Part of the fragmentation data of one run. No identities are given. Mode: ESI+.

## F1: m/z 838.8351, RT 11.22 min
91.0243 6% | 159.0423 11% | 191.2048 6% | 216.0193 5% | 227.0640 100% | 253.0014 5% | 271.1057 5% | 295.0832 14% | 321.0212 6% | 363.1073 28% | 366.6908 5% | 405.1232 5% | 431.1267 24% | 455.5448 8% | 469.5607 11% | 470.5740 10% | 495.8245 5% | 499.1437 14% | 567.1705 46% | 568.1711 10% | 569.1718 6% | 635.1938 21% | 643.4265 5% | 669.1170 5% | 703.2097 31% | 704.2058 7% | 771.2332 11% | 803.9329 6%

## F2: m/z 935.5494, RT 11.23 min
227.0645 17% | 295.0885 8% | 363.1062 17% | 431.1216 14% | 440.3679 8% | 469.5594 11% | 470.5524 10% | 485.5425 8% | 493.7964 7% | 494.8122 100% | 495.8143 22% | 525.0891 11% | 535.5847 8% | 589.5791 7% | 590.5396 8% | 607.5576 10% | 608.5729 8% | 620.5773 7% | 673.6250 8% | 675.6339 7% | 677.8787 8% | 693.6380 8% | 698.1846 9% | 771.2217 9% | 910.0172 7% | 916.2190 8% | 922.4600 8% | 924.1294 8%

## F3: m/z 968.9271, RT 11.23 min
227.0618 40% | 262.8541 8% | 269.0955 8% | 295.0841 12% | 315.0042 8% | 363.1093 13% | 369.0771 9% | 390.9062 8% | 431.1254 9% | 456.5350 17% | 469.5593 15% | 480.4885 8% | 497.4881 8% | 518.8199 8% | 522.5173 8% | 522.8528 100% | 523.8593 28% | 534.5348 10% | 534.6453 8% | 536.5033 8% | 550.5402 10% | 566.4974 8% | 567.1727 11% | 579.5538 8% | 635.2200 10% | 703.2094 15% | 803.1993 12% | 966.0369 9%

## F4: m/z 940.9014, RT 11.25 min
159.0415 7% | 217.9164 7% | 227.0647 24% | 285.3390 5% | 295.0917 8% | 337.0925 6% | 363.1058 11% | 364.1146 7% | 421.4391 6% | 431.1282 7% | 439.7288 6% | 455.5442 6% | 465.4620 7% | 469.5591 10% | 491.6929 7% | 494.8092 100% | 495.8144 46% | 496.8165 7% | 497.8405 5% | 498.4519 5% | 499.6036 5% | 512.4957 6% | 553.9737 6% | 567.1689 7% | 631.5848 5% | 635.1978 11% | 663.5774 5% | 703.2090 8%

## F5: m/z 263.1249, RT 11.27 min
133.1676 7% | 135.1227 7% | 140.9720 22% | 212.8011 7% | 219.2522 14% | 220.2173 8% | 221.1784 8% | 233.2306 9% | 252.9875 8% | 256.3175 7% | 260.2846 7% | 261.0978 7% | 261.2612 100% | 261.3101 7%

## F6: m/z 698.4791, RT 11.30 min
159.0428 8% | 165.2136 7% | 227.0628 100% | 228.0702 6% | 249.2343 7% | 249.2657 7% | 251.2559 7% | 263.2570 7% | 289.2759 9% | 295.0774 15% | 329.3302 7% | 363.1024 34% | 404.2932 7% | 426.6770 7% | 431.1268 32% | 432.1385 8% | 469.5674 8% | 499.1472 9% | 509.6954 9% | 559.1147 8% | 567.1711 49% | 583.8109 6% | 631.1682 8% | 669.7952 13% | 670.7898 10% | 694.7891 8% | 694.8474 7% | 696.9052 10%

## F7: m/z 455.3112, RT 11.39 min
109.1057 10% | 158.9634 8% | 249.1425 8% | 252.9042 10% | 290.1390 8% | 362.9422 16% | 364.9255 7% | 371.1582 8% | 372.1593 8% | 385.1765 15% | 387.1523 9% | 409.2748 7% | 413.2649 6% | 452.5168 51% | 453.2936 9% | 453.3275 7% | 453.5176 32% | 455.3108 100%

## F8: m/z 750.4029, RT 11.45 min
146.1183 5% | 158.9634 11% | 170.0398 6% | 204.9854 7% | 216.9162 6% | 226.9525 12% | 243.9366 5% | 252.8788 7% | 305.1698 10% | 343.1234 8% | 420.8624 6% | 430.9164 8% | 480.8824 6% | 513.0298 6% | 655.3239 9% | 693.3391 6% | 695.3552 9% | 702.8412 6% | 708.5457 6% | 709.3779 100% | 710.3794 56% | 711.3811 56% | 712.3761 36% | 713.3739 8% | 713.9044 6% | 746.8373 12% | 748.4145 7% | 750.4049 7%

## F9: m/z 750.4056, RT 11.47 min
158.9610 8% | 178.0951 4% | 216.9165 6% | 226.9542 15% | 270.2412 4% | 293.1300 5% | 293.2118 5% | 307.1550 5% | 362.9174 6% | 365.7741 5% | 456.8432 5% | 493.5517 4% | 494.5657 7% | 498.0584 5% | 498.9071 4% | 525.7342 4% | 571.2427 6% | 696.4250 5% | 709.3785 100% | 710.3824 38% | 711.3793 57% | 712.3871 14% | 712.4526 5% | 732.8657 5% | 746.8457 9% | 747.5256 4% | 747.8454 11% | 748.0342 6%

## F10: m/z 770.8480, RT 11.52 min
159.0077 14% | 160.0071 6% | 206.9175 6% | 227.0088 100% | 228.0112 5% | 229.0082 5% | 291.2383 5% | 295.0154 10% | 295.2944 6% | 310.2621 5% | 333.3675 5% | 363.0169 35% | 431.0247 51% | 448.0283 6% | 457.4025 5% | 469.4727 5% | 473.1873 11% | 474.9007 5% | 499.0309 70% | 500.0355 6% | 532.9854 5% | 567.0334 24% | 568.0252 6% | 569.0549 6% | 611.1179 6% | 635.0353 16% | 703.0395 14% | 767.7200 5%

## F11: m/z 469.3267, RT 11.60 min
200.9521 8% | 219.0904 9% | 265.9621 6% | 268.9462 7% | 273.7855 6% | 301.1844 7% | 313.0348 6% | 333.0164 7% | 334.0777 6% | 336.8407 7% | 352.7998 7% | 390.3654 6% | 427.2839 6% | 433.9079 7% | 442.1591 7% | 444.3463 9% | 450.1629 8% | 465.4793 6% | 466.3163 7% | 466.3900 9% | 466.5379 38% | 466.8138 14% | 467.3008 9% | 467.3314 9% | 467.3963 7% | 467.5365 39% | 467.7735 10% | 469.3287 100%

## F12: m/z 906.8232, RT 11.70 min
159.0020 13% | 164.9579 8% | 200.0195 7% | 227.0068 100% | 229.0158 7% | 285.1769 8% | 291.0486 7% | 295.0106 13% | 363.0162 21% | 365.0171 8% | 380.0122 8% | 431.0197 42% | 455.4188 8% | 499.0248 30% | 548.3704 8% | 567.0328 12% | 607.4042 10% | 635.0267 31% | 636.0333 10% | 637.0547 8% | 703.0291 19% | 705.0345 8% | 771.0410 29% | 839.0475 17% | 902.7610 10% | 903.3472 12% | 903.8945 9% | 904.8026 13%

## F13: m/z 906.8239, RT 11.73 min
158.9639 22% | 226.9513 100% | 263.1372 10% | 294.9366 14% | 329.1610 10% | 362.9279 19% | 430.9141 22% | 437.4705 16% | 447.9252 11% | 498.9019 14% | 500.8567 12% | 565.2545 14% | 566.8894 12% | 607.2597 11% | 608.2515 13% | 626.2832 10% | 634.8811 28% | 635.8701 11% | 702.8599 40% | 703.8720 13% | 770.8473 21% | 772.8514 10% | 798.5336 11% | 838.8646 16% | 885.5246 12% | 886.5605 10% | 903.5638 17% | 904.5648 36%

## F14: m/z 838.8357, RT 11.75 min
159.0006 24% | 178.1034 8% | 192.0928 7% | 207.1923 9% | 227.0055 100% | 258.1741 8% | 295.0087 12% | 363.0112 44% | 365.0207 8% | 385.2745 10% | 430.0046 10% | 431.0178 55% | 432.0266 10% | 446.9954 13% | 499.0150 28% | 500.0357 9% | 501.0523 8% | 522.5023 8% | 532.9500 8% | 562.9948 10% | 567.0270 98% | 635.0308 29% | 703.0342 75% | 704.0411 17% | 770.1117 8% | 771.0344 13% | 776.7209 8% | 836.7545 8%

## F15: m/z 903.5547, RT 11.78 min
159.0395 18% | 159.8804 10% | 186.9112 11% | 221.2267 13% | 227.0613 100% | 266.0854 11% | 295.0851 12% | 321.0144 11% | 353.0801 10% | 363.1030 27% | 423.4890 10% | 425.4001 10% | 431.1187 29% | 593.5372 10% | 600.1329 10% | 607.1904 9% | 607.5682 17% | 608.5594 12% | 609.5509 14% | 635.1852 23% | 637.1639 9% | 637.1991 10% | 693.7086 10% | 703.2034 26% | 771.2315 25% | 838.0945 10% | 885.9830 17% | 901.9791 9%

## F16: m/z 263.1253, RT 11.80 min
177.1283 7% | 191.0709 9% | 219.2122 8% | 235.0165 8% | 241.8060 7% | 242.9870 9% | 248.2529 8% | 258.7271 11% | 261.2575 100%

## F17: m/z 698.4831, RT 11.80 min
159.0411 10% | 227.0610 100% | 227.1401 7% | 295.0818 11% | 295.3078 6% | 355.0669 13% | 357.0840 6% | 363.1038 23% | 421.4352 8% | 424.1202 8% | 431.1185 50% | 432.1107 6% | 473.5753 6% | 477.7040 9% | 499.1434 31% | 526.0948 8% | 527.1455 6% | 537.6822 9% | 561.4054 6% | 567.1625 27% | 587.6416 6% | 607.0533 7% | 611.7167 8% | 634.8499 7% | 635.1899 7% | 635.2411 8% | 695.8086 10% | 696.9142 6%

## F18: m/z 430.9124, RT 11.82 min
141.0643 5% | 157.0333 5% | 159.0026 29% | 165.1367 6% | 176.1887 7% | 227.0066 100% | 228.0097 8% | 229.0079 5% | 250.9382 6% | 263.2269 6% | 295.0065 5% | 320.9404 6% | 323.2194 6% | 363.0222 6% | 387.0474 6% | 411.3952 6%

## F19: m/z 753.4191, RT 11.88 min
205.1811 7% | 227.0636 18% | 321.3911 7% | 363.0999 8% | 387.4721 5% | 419.4657 8% | 423.9583 6% | 431.1170 9% | 499.1516 6% | 576.1479 7% | 591.6797 6% | 651.1607 6% | 653.6623 6% | 670.2095 6% | 685.7631 100% | 686.7697 34% | 687.7704 15% | 687.8823 6% | 688.0564 5% | 688.7910 6% | 691.8611 6% | 709.7160 27% | 710.7301 13% | 711.7200 22% | 712.7197 10% | 712.7701 7% | 728.5203 6% | 750.8788 6%

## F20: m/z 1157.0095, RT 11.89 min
159.0362 6% | 227.0612 26% | 240.0251 6% | 243.0570 7% | 333.2610 7% | 363.1013 12% | 373.0519 8% | 431.1277 7% | 493.7032 6% | 494.8040 100% | 495.8134 30% | 496.7967 9% | 497.5957 7% | 498.5951 9% | 499.1447 9% | 567.1526 8% | 577.5679 6% | 607.6684 7% | 685.7654 18% | 686.7666 7% | 687.7884 8% | 815.0955 6% | 831.1781 5% | 870.8964 5% | 894.2554 8% | 915.3321 6% | 1019.5674 6% | 1096.3535 5%

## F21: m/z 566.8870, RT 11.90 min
68.9062 3% | 144.9638 3% | 159.0396 24% | 162.8304 3% | 185.8775 3% | 187.0845 3% | 200.1848 3% | 221.2522 3% | 227.0248 3% | 227.0599 100% | 228.0670 9% | 229.0743 4% | 295.0820 16% | 329.3730 4% | 363.1022 56% | 364.0978 5% | 365.1126 5% | 393.7865 3% | 431.1222 34% | 432.1245 8% | 497.0499 3% | 522.8005 3% | 523.8054 3% | 532.6282 3% | 533.2387 4% | 564.7413 4% | 564.8743 3% | 566.8918 11%

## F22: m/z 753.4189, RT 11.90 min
159.0383 4% | 227.0626 9% | 228.0608 7% | 253.0925 4% | 278.3104 5% | 363.1017 4% | 390.0506 6% | 419.4491 6% | 431.1203 7% | 465.1330 4% | 470.1566 4% | 486.1528 5% | 487.3957 4% | 513.5431 5% | 565.6125 5% | 567.1570 4% | 683.8416 4% | 685.7616 100% | 686.7668 39% | 687.7782 11% | 709.7151 19% | 710.7256 10% | 711.7140 13% | 712.7186 11% | 727.8484 4% | 749.8307 7% | 749.8788 6% | 750.5735 4%

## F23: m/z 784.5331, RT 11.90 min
107.9222 6% | 118.1439 9% | 122.1551 100% | 123.1526 25% | 124.1465 47% | 159.0390 7% | 175.0221 7% | 227.0587 14% | 243.0413 9% | 260.3130 7% | 317.2326 8% | 319.3742 7% | 337.1021 13% | 341.3661 7% | 379.0931 7% | 389.0268 6% | 425.0326 7% | 431.1290 7% | 465.0300 7% | 567.1637 8% | 568.1340 7% | 590.8177 7% | 635.1824 9% | 649.7946 7% | 685.7578 59% | 686.7643 9% | 687.7635 10% | 745.2385 7%

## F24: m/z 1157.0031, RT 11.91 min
148.1859 7% | 218.0395 6% | 227.0618 34% | 273.1572 7% | 351.0403 8% | 363.1057 10% | 404.4362 6% | 426.4044 8% | 431.1261 6% | 461.2943 6% | 483.4572 6% | 494.8012 100% | 495.8047 32% | 497.6066 7% | 497.8180 6% | 499.1446 6% | 543.1815 9% | 559.1076 6% | 567.1537 14% | 635.1843 8% | 657.4691 7% | 685.7612 13% | 693.1965 6% | 825.4198 6% | 879.5529 6% | 988.2148 6% | 1090.2698 7% | 1125.8386 6%

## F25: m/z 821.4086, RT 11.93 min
97.9147 8% | 147.9976 8% | 156.1781 9% | 157.1265 17% | 160.1481 11% | 161.1440 33% | 163.1570 16% | 227.0079 15% | 244.0014 17% | 299.0330 9% | 331.3120 7% | 360.9026 12% | 363.0099 10% | 431.0252 13% | 442.9695 7% | 492.0437 9% | 499.4579 8% | 533.5008 8% | 588.1142 11% | 609.0187 9% | 685.6006 100% | 686.3438 11% | 686.5978 56% | 687.6060 12% | 755.7070 13% | 785.7384 9% | 818.8648 12% | 819.8139 8%

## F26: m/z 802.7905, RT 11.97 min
100.1372 9% | 136.1517 21% | 137.1386 9% | 140.1789 10% | 146.1274 8% | 146.1523 60% | 159.0034 23% | 227.0068 100% | 290.9797 8% | 295.0043 11% | 352.2219 8% | 363.0098 21% | 377.6594 11% | 431.0218 24% | 442.9289 9% | 467.9153 9% | 485.9931 10% | 499.0240 16% | 500.0316 14% | 674.0638 9% | 688.6473 9% | 704.0311 9% | 733.1241 8% | 799.5645 14% | 799.7760 8% | 799.8646 20% | 799.9979 9% | 800.8780 10%

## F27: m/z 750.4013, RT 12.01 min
159.0428 17% | 227.0589 10% | 295.0954 11% | 343.3528 10% | 432.1390 11% | 466.6818 10% | 471.3723 10% | 481.3637 11% | 491.5332 10% | 495.8057 16% | 499.1534 10% | 544.1956 10% | 549.7544 11% | 556.4537 11% | 567.1753 11% | 611.0022 11% | 612.1344 10% | 684.8912 12% | 685.7750 61% | 685.9961 10% | 686.7661 15% | 709.7210 100% | 710.7356 57% | 711.7237 37% | 712.7250 19% | 747.1878 11% | 747.8578 9% | 748.2189 15%

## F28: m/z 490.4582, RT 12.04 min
159.0377 53% | 160.0435 63% | 208.1978 47% | 217.0258 60% | 227.0610 100% | 231.0410 73% | 235.2476 45% | 244.9544 56% | 277.3122 63% | 281.0841 70% | 288.2783 76% | 365.1133 62% | 385.3205 47% | 419.3846 50% | 433.1400 46% | 480.2769 49% | 486.8606 46% | 487.3746 77% | 487.7219 47% | 488.4299 49% | 488.5562 87% | 488.7039 41%

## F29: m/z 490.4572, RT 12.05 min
63.9139 20% | 144.9326 20% | 159.0415 27% | 164.9967 17% | 217.0277 42% | 219.0253 31% | 227.0627 100% | 242.2847 18% | 248.0947 17% | 272.1153 19% | 347.2241 17% | 420.3139 20% | 421.0855 16% | 421.3879 19% | 428.0419 20% | 447.2890 20% | 456.1397 18% | 460.5164 19% | 464.7381 18% | 464.8969 15% | 471.1628 15% | 476.7490 18% | 488.5664 41% | 488.7141 60%

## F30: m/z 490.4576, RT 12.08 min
103.9011 43% | 135.1164 35% | 159.0418 38% | 161.1660 35% | 200.0612 41% | 227.0652 95% | 231.0379 40% | 232.7384 45% | 247.2399 40% | 277.0735 46% | 278.0453 37% | 304.3754 42% | 311.9090 36% | 353.0656 96% | 354.1471 39% | 354.1920 36% | 357.3159 42% | 357.3874 40% | 363.0974 53% | 415.5045 38% | 456.3191 38% | 466.0174 38% | 476.9584 37% | 487.5613 39% | 487.9504 37% | 488.0251 47% | 488.1923 47% | 488.5628 100%

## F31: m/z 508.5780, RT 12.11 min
188.1496 42% | 227.0146 35% | 231.1884 34% | 240.1222 38% | 256.3186 40% | 257.7112 45% | 290.2199 42% | 295.9992 45% | 331.6901 40% | 334.3235 34% | 356.1440 39% | 363.0125 44% | 371.2509 100% | 372.2531 38% | 373.2630 51% | 384.3576 36% | 407.2711 39% | 415.4822 33% | 443.2183 39% | 466.7065 35% | 468.4023 46% | 505.4889 24% | 505.9484 34% | 506.5664 33% | 506.6872 50%

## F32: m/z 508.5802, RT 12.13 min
147.1913 6% | 164.9152 5% | 202.1776 5% | 226.9462 7% | 227.2491 6% | 239.2417 6% | 254.2931 6% | 256.2602 5% | 256.3067 7% | 268.2889 5% | 284.3049 11% | 284.3318 5% | 288.0791 5% | 306.9464 7% | 310.8569 5% | 359.2084 5% | 371.1566 13% | 372.1627 5% | 442.2365 5% | 443.9918 5% | 471.3522 5% | 489.8248 6% | 504.4265 5% | 504.5204 5% | 505.5113 6% | 505.8668 5% | 506.3414 5% | 508.5811 100%

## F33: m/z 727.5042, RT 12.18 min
159.0436 3% | 163.0713 2% | 227.0626 5% | 228.0631 2% | 277.3275 3% | 311.8479 2% | 312.0764 2% | 387.1653 2% | 390.0377 2% | 417.4852 2% | 447.3131 2% | 457.0933 2% | 499.1455 3% | 572.0917 2% | 661.1282 2% | 672.7194 2% | 685.3918 2% | 685.4596 2% | 685.7611 100% | 686.7652 40% | 686.9265 2% | 687.6033 2% | 687.7711 16% | 688.0366 2% | 688.7599 3% | 690.0327 2% | 703.7890 2% | 725.8553 2%

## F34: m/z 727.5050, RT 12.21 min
120.0637 2% | 141.1608 2% | 227.0576 3% | 235.1086 2% | 364.0959 2% | 365.1107 2% | 431.1108 2% | 431.1425 2% | 447.0889 2% | 489.5446 2% | 499.1399 2% | 525.0657 2% | 567.1547 2% | 573.8344 2% | 591.1196 2% | 660.4501 2% | 675.5760 2% | 677.8441 2% | 685.4371 2% | 685.7590 100% | 685.9196 2% | 686.0228 2% | 686.7642 55% | 687.3120 2% | 687.7693 14% | 688.7667 5% | 703.7712 3% | 725.8978 3%

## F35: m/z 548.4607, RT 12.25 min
213.1772 62% | 227.0654 40% | 244.0620 52% | 261.1473 48% | 272.1303 49% | 278.2924 74% | 291.2617 67% | 353.2766 58% | 469.1892 54% | 476.7523 52% | 494.7925 57% | 509.6205 49% | 545.6258 100% | 545.8670 54% | 546.6262 84% | 546.7262 44% | 546.8178 30%

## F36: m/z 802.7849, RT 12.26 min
49.0629 10% | 136.1743 10% | 146.1889 12% | 159.0433 26% | 163.1492 9% | 227.0627 100% | 228.0670 9% | 244.0526 11% | 278.3057 9% | 304.3110 8% | 319.0207 10% | 363.1045 23% | 363.1664 9% | 430.5030 9% | 431.1248 29% | 432.1339 9% | 464.0935 9% | 493.7348 9% | 499.1450 22% | 533.1433 9% | 574.7523 9% | 635.1949 15% | 636.1956 9% | 737.7686 8% | 787.0102 8% | 788.8262 8% | 800.0655 19% | 801.0620 19%

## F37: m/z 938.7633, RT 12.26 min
159.0443 26% | 160.0468 11% | 227.0609 100% | 227.0954 11% | 277.2692 10% | 363.1018 26% | 364.1023 10% | 431.1215 34% | 432.1443 11% | 499.1426 25% | 514.5007 11% | 554.4789 13% | 569.1870 14% | 607.5430 14% | 608.5679 15% | 633.5322 11% | 634.8356 10% | 635.1802 26% | 637.1901 16% | 645.6042 10% | 662.7928 12% | 699.6145 17% | 703.2177 15% | 737.1902 11% | 784.2093 12% | 804.1858 16% | 924.7753 11% | 936.0165 18%

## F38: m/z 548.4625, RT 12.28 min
141.0248 37% | 159.0394 38% | 227.0585 92% | 245.0417 49% | 278.0624 40% | 302.0327 47% | 310.3261 45% | 312.0854 38% | 316.8332 43% | 352.1389 42% | 363.0920 41% | 386.8622 37% | 413.0905 41% | 413.4506 38% | 481.5088 46% | 482.4965 47% | 490.7079 47% | 494.5031 39% | 522.6294 52% | 525.7194 37% | 542.1446 46% | 545.6286 100% | 545.8345 81% | 546.5890 61% | 546.6274 73% | 546.7726 42% | 546.8273 41%

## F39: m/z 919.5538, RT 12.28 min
227.0599 30% | 243.0425 14% | 295.0815 15% | 392.4025 13% | 431.1226 18% | 475.4910 13% | 476.4855 16% | 503.4817 24% | 504.5003 19% | 531.4973 21% | 532.4986 23% | 547.5252 12% | 559.5128 36% | 559.8771 12% | 574.5500 13% | 587.5413 17% | 591.5443 100% | 592.2094 12% | 592.5441 55% | 593.5524 14% | 623.5593 15% | 641.6024 11% | 659.6073 51% | 660.6125 26% | 677.6264 42% | 678.6292 15% | 904.0054 13% | 917.9965 14%

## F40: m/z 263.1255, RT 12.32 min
178.2313 9% | 191.0755 7% | 197.0150 9% | 197.9045 7% | 199.2060 9% | 207.2308 11% | 219.9663 8% | 222.1179 9% | 242.9874 15% | 261.1555 9% | 261.2561 100%

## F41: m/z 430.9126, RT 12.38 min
64.9482 4% | 159.0001 17% | 184.8738 6% | 227.0058 100% | 228.0128 8% | 295.0076 8% | 363.0183 13% | 428.3433 6% | 428.4100 4% | 429.3531 3%

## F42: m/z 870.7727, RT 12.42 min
122.9240 10% | 158.9637 23% | 207.1601 13% | 216.9228 11% | 226.9500 100% | 282.9241 12% | 294.9423 13% | 353.0268 12% | 362.9224 41% | 362.9713 10% | 387.1183 9% | 430.9139 15% | 432.2326 11% | 446.8817 9% | 449.2829 9% | 466.5513 9% | 499.9063 14% | 508.3408 11% | 549.5032 9% | 566.8961 19% | 634.8798 18% | 826.7067 9% | 838.8304 10% | 867.5674 15% | 867.6818 10% | 868.8773 10% | 869.0005 9% | 870.7812 12%

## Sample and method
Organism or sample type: Cyanobacteria
Instrument: maXis
Preparation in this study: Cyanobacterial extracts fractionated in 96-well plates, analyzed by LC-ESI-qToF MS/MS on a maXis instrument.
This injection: method: LC-ESI-qToF MS/MS, maXis
Title: Cyanobacteria
